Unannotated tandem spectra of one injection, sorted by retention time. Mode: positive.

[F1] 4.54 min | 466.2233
Mass: 125.0940,133.0990,134.0616,137.0487,139.0504,145.1012,147.1166,159.1149,161.1405,165.1255,182.0976,183.1018,191.1060,196.1115,197.1179,198.1214,199.0962,199.1345,207.1014,211.1323,237.1133,253.1942,259.1215,335.2487,337.0716,371.2596,463.2465,464.3036
I(rel): 35,55,25,40,97,41,30,34,25,32,30,327,34,109,999,156,74,30,39,60,53,30,26,34,27,36,49,26

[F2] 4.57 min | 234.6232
Mass: 91.0451,99.0642,116.0459,130.0617,132.0436,143.0759,144.0419,146.0590,154.0740,155.0867,157.0660,165.0660,167.0736,169.0880,172.0390,173.0815,178.0802,181.0869,182.0934,183.1018,184.1091,188.0327,196.1093,197.0916,197.1186,198.0658,198.1227,199.0741
I(rel): 70,32,52,47,42,47,54,38,51,85,34,48,58,91,222,39,32,98,280,999,91,45,74,56,644,49,57,32

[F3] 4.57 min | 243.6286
Mass: 91.0476,92.0524,99.0619,116.0481,134.0608,144.0445,145.0500,146.0588,155.0821,163.0612,166.0760,169.0896,170.0774,172.0385,173.0423,180.0816,181.0864,182.0956,183.1025,184.1060,185.1091,196.1113,197.1181,198.1214,199.1002,200.1049
I(rel): 75,30,123,51,21,134,26,29,31,32,34,49,42,226,25,28,103,200,999,177,26,148,899,160,27,91

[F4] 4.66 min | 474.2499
Mass: 123.0568,151.1079,174.0135,182.0964,183.1026,184.1040,196.1121,197.1181,198.0968,198.1243,210.0921,211.0977,211.1335,213.1642,225.1108,331.1402,429.2267,459.2274,460.2272,472.3030,474.2495
I(rel): 20,22,20,43,721,93,127,999,26,47,23,135,108,23,38,23,21,92,43,51,440

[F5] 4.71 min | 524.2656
Mass: 129.0994,130.0860,147.1149,183.1010,184.1027,197.1193,211.1408,225.1136,234.1246,235.1330,236.1376,237.1470,239.1284,268.1334,321.2570,331.0820,339.2688,340.2635,396.1830,485.3736,486.3783,503.3858,504.3865,505.3842,521.3913,522.2592,522.3994,524.2632
I(rel): 66,94,188,117,73,155,71,403,111,999,173,63,63,60,53,208,57,61,122,116,94,359,256,58,152,71,80,496

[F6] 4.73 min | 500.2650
Mass: 196.1116,197.1181,198.1218,210.1275,211.0991,211.1339,212.1371,485.2419,500.2646
I(rel): 88,497,82,159,26,999,214,24,267

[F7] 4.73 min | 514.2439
Mass: 182.0963,183.1022,184.0868,224.1069,225.1130,226.1165
I(rel): 36,307,72,106,999,143

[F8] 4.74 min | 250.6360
Mass: 98.0546,168.0899,181.0853,182.0946,183.1040,196.1119,197.1178,198.1213,211.1330,212.1384
I(rel): 23,20,21,27,42,228,999,131,79,42

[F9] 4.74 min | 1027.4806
Mass: 183.1028,210.0908,211.0983,211.1329,212.1006,224.1091,225.1132,226.1173,482.2150,499.2151,500.2307,501.2300,514.2425,516.2532,521.3907,530.3580,536.2309,552.2283
I(rel): 42,54,320,32,39,130,999,121,76,24,269,70,40,36,42,67,23,20

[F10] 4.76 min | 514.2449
Mass: 182.0956,183.1028,184.0871,211.1347,224.1073,225.1133,226.1172
I(rel): 48,305,95,25,102,999,127

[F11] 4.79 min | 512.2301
Mass: 182.0970,183.1024,184.0879,224.1066,225.1137,226.1179
I(rel): 31,283,62,87,999,130

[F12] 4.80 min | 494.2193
Mass: 161.1301,183.1016,184.0899,195.1012,196.1110,197.1183,198.1224,210.1286,211.0978,211.1343,212.1383,225.1134,226.1157,237.1104,276.1798,357.1599,371.1779,372.1829,429.2299,447.2424,448.2599,465.2601
I(rel): 29,64,28,26,79,243,45,431,40,999,23,141,30,28,51,25,26,70,23,21,23,23

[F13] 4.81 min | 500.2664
Mass: 196.1124,197.1187,198.1219,210.1283,211.0990,211.1348,212.1378,500.2658
I(rel): 55,188,26,120,60,999,206,80

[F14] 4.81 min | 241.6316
Mass: 85.0441,98.0551,105.0686,121.0986,135.1100,144.0417,146.0625,154.0742,158.9954,166.0799,168.0879,170.1004,172.0398,179.0836,180.0855,181.0932,182.0946,183.1034,189.0701,196.1111,197.1192,197.1536,198.0554,198.1221,199.0979,210.1245,211.1377,214.1218
I(rel): 35,226,51,35,57,47,45,31,36,78,62,39,122,39,49,68,37,92,32,119,999,59,34,184,85,74,139,102

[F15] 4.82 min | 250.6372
Mass: 98.0552,99.0604,106.0703,116.0513,144.0448,163.0620,166.0751,172.0392,182.0945,183.1032,195.1030,196.1119,197.1189,198.1232,210.1282,211.1345,212.1396,214.1211
I(rel): 259,28,115,31,26,38,39,68,39,33,20,145,999,140,41,274,70,45

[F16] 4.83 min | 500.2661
Mass: 196.1123,197.1184,198.1219,210.1282,211.1344,212.1377,500.2661
I(rel): 57,201,28,122,999,150,73

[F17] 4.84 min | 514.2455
Mass: 182.0962,183.1031,184.0878,224.1076,225.1136,226.1169
I(rel): 31,229,59,100,999,142

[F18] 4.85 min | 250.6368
Mass: 92.0553,98.0546,99.0610,106.0728,116.0495,119.0887,129.0596,143.0746,144.0434,145.0524,153.0717,156.0862,159.0636,159.0913,162.0543,163.0644,166.0758,171.1178,172.0390,182.0966,183.1056,196.1128,197.1184,198.1223,210.1296,211.1324,212.1429,213.1145
I(rel): 38,296,29,155,56,33,37,30,45,37,31,30,32,27,52,35,38,27,36,49,77,107,999,161,47,159,65,36

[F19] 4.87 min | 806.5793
Mass: 183.1039,225.1143,323.2336,341.2481,341.3067,342.2531,343.2522,355.2659,359.2576,360.2625,361.2645,377.2694,378.2780,412.3076,413.3142,414.3052,417.2579,536.2281,771.5440,789.5551
I(rel): 36,57,36,999,21,267,39,32,777,206,29,160,43,183,41,21,21,34,34,45

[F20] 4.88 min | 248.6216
Mass: 98.0553,106.0689,145.0546,146.0592,147.0409,154.0765,163.0634,164.0687,170.0977,182.0945,183.1033,184.1086,188.0700,196.1112,197.1182,198.1235,210.1259,211.1321,212.1447,218.0764
I(rel): 112,38,25,24,32,22,46,40,23,47,71,22,21,201,999,134,49,97,26,23

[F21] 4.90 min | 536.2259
Mass: 120.0804,132.0809,133.0865,147.1123,148.0564,150.0855,182.0964,183.1043,197.1174,210.1353,218.1208,225.1148,229.0913,230.0847,235.1352,263.0580,284.1624,311.2005,320.1641,322.1813,335.2411,353.2448,463.2420,481.2532,516.3107,517.3141,534.3214,536.2228
I(rel): 24,21,21,25,21,23,21,88,61,22,63,29,42,21,38,168,35,68,30,20,22,22,26,20,43,35,999,81

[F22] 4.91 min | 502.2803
Mass: 196.1120,197.1180,198.1209,210.1273,211.0993,211.1337,212.1373,487.2582,502.2799
I(rel): 122,986,148,73,31,999,165,41,646

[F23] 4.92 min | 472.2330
Mass: 183.1019,184.0861,197.1182,198.0907,199.0972,200.1005
I(rel): 135,54,24,98,999,148

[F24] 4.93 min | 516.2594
Mass: 179.0933,182.0965,183.1024,184.0862,197.1158,211.1342,224.1066,225.1131,226.1166,227.0938
I(rel): 40,45,313,119,48,54,105,999,159,33

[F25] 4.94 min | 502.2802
Mass: 183.1028,184.0872,196.1118,197.1182,198.1210,210.0906,210.1282,211.0974,211.1334,212.1001,212.1377,213.1028,502.2821
I(rel): 132,49,77,395,67,55,40,999,328,188,76,36,201

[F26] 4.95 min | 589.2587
Mass: 183.0995,211.0961,214.0676,215.0730,239.1273,271.0980,304.1556,315.1166,316.1215,317.1258,318.1268
I(rel): 26,84,23,52,45,76,22,124,999,196,39

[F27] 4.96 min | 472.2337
Mass: 93.0742,121.0968,127.0757,137.0931,145.1017,147.1192,155.0872,159.1133,182.0983,183.1015,184.1054,187.1505,197.1189,198.0916,199.0965,200.1000,209.1345,210.0927,211.0962,213.1633,272.1249,292.1397,328.1500,371.1137,409.2069,427.2189,445.2276,463.2398
I(rel): 35,28,30,38,63,28,31,35,59,999,162,32,47,63,351,57,27,58,257,46,40,29,28,27,33,32,61,76

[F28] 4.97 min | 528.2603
Mass: 182.0946,183.1024,184.0843,184.1065,211.1336,224.1065,225.1128,226.1158,238.1218,239.1287,240.1313,241.1376,447.2404,465.2493,483.2559
I(rel): 57,446,38,68,22,23,150,23,87,999,97,23,32,44,23

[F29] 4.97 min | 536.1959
Mass: 181.0874,183.1024,197.1177,198.1207,235.1308,262.0533,263.0591,264.0630,265.0578,499.3902,517.4011
I(rel): 27,36,109,22,25,96,999,140,46,46,53

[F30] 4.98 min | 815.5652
Mass: 159.1168,161.1315,173.1316,319.2412,337.2521,343.2636,353.2490,355.2631,356.2668,373.2731,374.2766,391.2840,392.2873
I(rel): 52,21,20,29,139,22,23,999,187,698,132,163,33

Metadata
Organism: Mus musculus
Mass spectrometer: impact
Study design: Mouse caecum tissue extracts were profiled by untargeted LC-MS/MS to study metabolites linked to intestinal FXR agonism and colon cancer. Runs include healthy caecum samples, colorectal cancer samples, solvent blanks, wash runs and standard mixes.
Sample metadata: material: caecum tissue; health: healthy; extract: methanol-water (1:1); method: C18 RP-UHPLC, Bruker Maxis Impact, positive ESI
Dataset: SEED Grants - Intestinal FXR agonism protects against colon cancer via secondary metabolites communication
